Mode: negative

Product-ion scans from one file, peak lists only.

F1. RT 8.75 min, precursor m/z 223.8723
- 33-100%: 61.9884	161.8844

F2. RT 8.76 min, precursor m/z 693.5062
- 33-100%: 693.5063

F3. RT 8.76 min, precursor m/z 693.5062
- 33-100%: 693.5054

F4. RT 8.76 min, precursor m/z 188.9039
- 33-100%: 186.9058	188.9040

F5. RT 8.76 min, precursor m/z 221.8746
- 33-100%: 61.9884	159.8869

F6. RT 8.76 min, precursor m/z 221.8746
- 33-100%: 61.9884	159.8868

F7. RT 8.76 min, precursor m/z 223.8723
- 33-100%: 61.9884	161.8845

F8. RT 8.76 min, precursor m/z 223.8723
- 33-100%: 61.9884	161.8845

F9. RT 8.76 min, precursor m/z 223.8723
- 33-100%: 61.9884	161.8845

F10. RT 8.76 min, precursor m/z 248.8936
- 33-100%: 61.9884
- 8-33%: 248.8934

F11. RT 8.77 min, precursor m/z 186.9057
- 33-100%: 61.9884	186.9058

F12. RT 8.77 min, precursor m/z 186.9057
- 33-100%: 61.9885	186.9059

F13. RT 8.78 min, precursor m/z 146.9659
- 33-100%: 61.9884
- 0-8%: 66.0098	92.0127	119.0240	146.9658

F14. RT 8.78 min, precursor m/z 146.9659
- 33-100%: 61.9884
- 0-8%: 66.0098	92.0129	146.9658

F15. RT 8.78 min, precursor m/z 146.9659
- 33-100%: 61.9885
- 0-8%: 66.0098	92.0129	119.0240	146.9658

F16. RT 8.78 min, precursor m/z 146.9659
- 33-100%: 61.9884
- 0-8%: 66.0097	92.0126	146.9659

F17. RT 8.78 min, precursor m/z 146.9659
- 33-100%: 61.9884
- 0-8%: 66.0098	92.0129	119.0238	146.9659

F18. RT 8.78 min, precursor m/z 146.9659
- 33-100%: 61.9884
- 0-8%: 66.0098	146.9658

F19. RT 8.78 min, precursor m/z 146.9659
- 33-100%: 61.9885
- 0-8%: 66.0098	92.0129	146.9660

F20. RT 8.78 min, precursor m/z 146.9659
- 33-100%: 61.9885
- 0-8%: 66.0098	117.9185	119.0239	146.9658

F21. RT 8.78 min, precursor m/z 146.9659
- 33-100%: 61.9884
- 0-8%: 66.0098	117.9188	119.0239	146.9656

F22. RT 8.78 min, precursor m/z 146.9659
- 33-100%: 61.9884
- 8-33%: 66.0098
- 0-8%: 92.0129	117.9186	119.0237	146.9655

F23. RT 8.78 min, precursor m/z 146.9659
- 33-100%: 61.9884
- 8-33%: 66.0098
- 0-8%: 92.0129	117.9184	119.0238	146.9656

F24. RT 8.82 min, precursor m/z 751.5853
- 33-100%: 751.5851

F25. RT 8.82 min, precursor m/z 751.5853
- 33-100%: 202.0788

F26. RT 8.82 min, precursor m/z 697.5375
- 33-100%: 697.5377
- 8-33%: 202.0788

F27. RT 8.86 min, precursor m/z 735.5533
- 33-100%: 735.5533

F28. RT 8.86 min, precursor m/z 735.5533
- 33-100%: 735.5542
- 8-33%: 202.0788

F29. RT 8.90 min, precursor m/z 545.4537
- 33-100%: 61.9885
- 0-8%: 202.0788

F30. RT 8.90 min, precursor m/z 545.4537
- 33-100%: 61.9884
- 0-8%: 202.0788

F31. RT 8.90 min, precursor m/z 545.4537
- 33-100%: 61.9884
- 0-8%: 202.0788

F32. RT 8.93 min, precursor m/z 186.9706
- 33-100%: 95.0138	186.9706

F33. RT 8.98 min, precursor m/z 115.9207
- 33-100%: 115.9208
- 8-33%: 99.9258

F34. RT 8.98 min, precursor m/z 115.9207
- 33-100%: 115.9210
- 8-33%: 99.9259

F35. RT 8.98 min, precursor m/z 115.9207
- 33-100%: 115.9208
- 8-33%: 99.9258

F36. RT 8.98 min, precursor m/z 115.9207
- 33-100%: 115.9208
- 8-33%: 99.9259

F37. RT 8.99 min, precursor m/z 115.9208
- 33-100%: 115.9207
- 8-33%: 80.0016	89.0244	99.9258	100.9336	101.9833	112.9993
- 0-8%: 82.0285	93.0207	103.0176	104.0129	106.0285	111.9915	113.9263

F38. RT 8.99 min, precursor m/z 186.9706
- 33-100%: 95.0139	186.9708

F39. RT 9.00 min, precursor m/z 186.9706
- 33-100%: 95.0139	186.9707

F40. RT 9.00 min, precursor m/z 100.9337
- 33-100%: 100.9336

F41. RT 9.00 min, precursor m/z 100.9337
- 33-100%: 99.9258
- 8-33%: 100.9259	100.9461

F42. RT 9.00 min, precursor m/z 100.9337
- 33-100%: 99.9258	100.9259

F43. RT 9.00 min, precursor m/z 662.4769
- 33-100%: 662.4772

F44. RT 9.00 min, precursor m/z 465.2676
- 33-100%: 465.2677
- 8-33%: 311.1687
- 0-8%: 312.1721	463.2732

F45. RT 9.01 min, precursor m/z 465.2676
- 33-100%: 465.2680
- 8-33%: 116.9287

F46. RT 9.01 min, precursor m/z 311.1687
- 33-100%: 311.1692
- 0-8%: 202.0788

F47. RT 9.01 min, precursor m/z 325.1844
- 33-100%: 325.1844

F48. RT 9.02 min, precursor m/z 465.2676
- 33-100%: 99.9258	116.9286	465.2677
- 8-33%: 115.9208

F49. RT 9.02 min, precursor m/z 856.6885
- 33-100%: 856.6886

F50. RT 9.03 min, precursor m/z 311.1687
- 33-100%: 183.0122	311.1689

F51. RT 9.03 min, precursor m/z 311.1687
- 33-100%: 183.0122	311.1689

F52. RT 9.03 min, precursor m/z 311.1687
- 33-100%: 183.0124	311.1692

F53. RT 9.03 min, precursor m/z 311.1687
- 33-100%: 183.0121	311.1686

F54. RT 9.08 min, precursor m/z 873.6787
- 33-100%: 873.6793

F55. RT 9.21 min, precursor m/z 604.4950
- 33-100%: 558.4899	604.4956

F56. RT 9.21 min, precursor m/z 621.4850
- 33-100%: 202.0788
- 8-33%: 203.0816

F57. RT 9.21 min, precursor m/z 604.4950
- 33-100%: 604.4950

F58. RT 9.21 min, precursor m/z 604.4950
- 33-100%: 558.4887	604.4944

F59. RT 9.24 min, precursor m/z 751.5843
- 33-100%: 751.5845
- 8-33%: 202.0788

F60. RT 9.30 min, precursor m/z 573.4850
- 33-100%: 61.9884
- 0-8%: 202.0788

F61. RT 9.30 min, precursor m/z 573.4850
- 33-100%: 61.9884

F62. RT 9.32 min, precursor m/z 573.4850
- 33-100%: 61.9884
- 0-8%: 202.0788

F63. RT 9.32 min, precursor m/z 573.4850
- 33-100%: 61.9884

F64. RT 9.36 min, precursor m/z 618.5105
- 33-100%: 572.5048	618.5108

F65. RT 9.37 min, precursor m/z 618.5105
- 33-100%: 572.5051	618.5110

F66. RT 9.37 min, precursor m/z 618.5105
- 33-100%: 572.5052	618.5107

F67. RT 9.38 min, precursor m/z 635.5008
- 33-100%: 202.0788
- 8-33%: 203.0824

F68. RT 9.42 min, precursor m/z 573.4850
- 33-100%: 573.4850

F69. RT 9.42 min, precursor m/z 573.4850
- 33-100%: 61.9884

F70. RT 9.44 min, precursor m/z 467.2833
- 33-100%: 467.2833
- 8-33%: 99.9258	116.9285
- 0-8%: 51.9209	115.9207

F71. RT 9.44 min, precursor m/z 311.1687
- 33-100%: 311.1687

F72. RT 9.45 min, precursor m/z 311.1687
- 33-100%: 183.0121	311.1688

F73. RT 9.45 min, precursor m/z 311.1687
- 33-100%: 183.0122	311.1689

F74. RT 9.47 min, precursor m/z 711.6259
- 33-100%: 711.6259

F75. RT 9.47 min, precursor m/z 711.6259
- 33-100%: 202.0788	711.6274

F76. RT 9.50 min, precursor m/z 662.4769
- 33-100%: 662.4772

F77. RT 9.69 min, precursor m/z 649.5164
- 33-100%: 649.5164

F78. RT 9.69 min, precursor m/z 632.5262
- 33-100%: 632.5262

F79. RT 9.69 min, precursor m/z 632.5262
- 33-100%: 586.5206	632.5258

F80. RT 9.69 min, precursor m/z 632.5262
- 33-100%: 586.5212	632.5270

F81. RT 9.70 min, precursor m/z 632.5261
- 33-100%: 586.5209	632.5255

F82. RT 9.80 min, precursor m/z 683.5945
- 33-100%: 202.0788	683.5942

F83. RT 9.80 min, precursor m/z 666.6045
- 33-100%: 620.5990	666.6046

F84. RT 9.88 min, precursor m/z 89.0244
- 33-100%: 89.0244

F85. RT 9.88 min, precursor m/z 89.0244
- 33-100%: 89.0244
- 0-8%: 43.0189

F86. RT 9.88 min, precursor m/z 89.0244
- 33-100%: 89.0244
- 0-8%: 43.0189

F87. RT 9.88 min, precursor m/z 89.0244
- 33-100%: 89.0245
- 0-8%: 43.0190

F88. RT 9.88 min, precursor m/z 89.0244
- 33-100%: 89.0244
- 0-8%: 43.0189

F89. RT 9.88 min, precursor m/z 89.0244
- 33-100%: 89.0245
- 0-8%: 43.0190

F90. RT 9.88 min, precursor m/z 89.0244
- 33-100%: 89.0245
- 0-8%: 43.0190

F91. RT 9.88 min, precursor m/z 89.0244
- 33-100%: 89.0245
- 0-8%: 43.0190
